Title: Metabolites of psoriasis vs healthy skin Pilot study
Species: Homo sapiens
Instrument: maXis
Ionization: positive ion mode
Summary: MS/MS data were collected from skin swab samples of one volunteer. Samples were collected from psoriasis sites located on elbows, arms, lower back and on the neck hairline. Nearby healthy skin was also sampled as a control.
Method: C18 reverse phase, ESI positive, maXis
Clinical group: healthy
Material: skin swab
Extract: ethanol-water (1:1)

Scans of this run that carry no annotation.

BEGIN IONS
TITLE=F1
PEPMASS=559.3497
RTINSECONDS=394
187.148 355
189.111 503
227.129 999
265.174 333
371.246 695
372.256 445
415.225 481
499.365 387
541.341 376
542.341 351
END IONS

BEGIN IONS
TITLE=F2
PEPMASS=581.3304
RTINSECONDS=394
125.092 93
137.135 94
144.081 112
333.185 100
335.252 102
393.231 196
437.211 139
484.333 97
579.356 198
581.329 999
END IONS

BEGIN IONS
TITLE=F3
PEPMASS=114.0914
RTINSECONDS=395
113.963 308
114.092 999
114.160 146
END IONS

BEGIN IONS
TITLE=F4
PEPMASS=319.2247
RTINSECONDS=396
99.114 174
103.055 185
119.087 185
240.152 168
265.265 171
266.075 154
277.201 146
283.257 160
288.150 143
319.227 999
END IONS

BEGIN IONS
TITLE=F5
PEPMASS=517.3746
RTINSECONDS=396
189.114 552
227.125 999
237.081 596
245.132 736
261.191 561
353.183 561
475.281 736
481.350 675
488.261 552
517.379 736
END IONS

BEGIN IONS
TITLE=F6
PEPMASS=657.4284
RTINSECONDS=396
89.059 627
111.122 599
125.099 545
169.097 590
211.149 599
415.326 608
453.354 536
613.210 545
639.433 808
655.443 999
END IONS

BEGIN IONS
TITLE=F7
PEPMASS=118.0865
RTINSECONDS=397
99.951 255
118.086 999
END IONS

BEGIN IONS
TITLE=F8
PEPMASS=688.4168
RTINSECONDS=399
214.123 316
244.123 400
245.137 428
473.250 325
505.346 562
629.347 414
630.335 353
637.412 381
661.839 335
688.424 999
END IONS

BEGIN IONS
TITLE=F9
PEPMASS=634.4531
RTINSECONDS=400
141.090 660
143.112 678
184.079 678
200.118 669
273.158 678
337.106 632
421.384 641
428.774 641
617.413 715
634.457 999
END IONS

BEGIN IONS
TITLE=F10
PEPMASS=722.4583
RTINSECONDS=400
99.120 274
163.110 304
167.084 283
184.074 999
227.129 313
328.274 330
379.288 304
393.307 352
499.251 296
722.460 785
END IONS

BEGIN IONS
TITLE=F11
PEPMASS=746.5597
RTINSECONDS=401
123.086 666
216.133 675
218.133 638
227.127 768
271.177 620
297.107 675
391.043 647
433.281 684
683.795 620
746.562 999
END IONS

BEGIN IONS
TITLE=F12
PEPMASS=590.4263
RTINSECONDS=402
135.087 802
173.120 854
175.150 920
177.110 999
197.142 828
215.128 828
245.190 947
271.164 763
553.303 841
556.806 828
END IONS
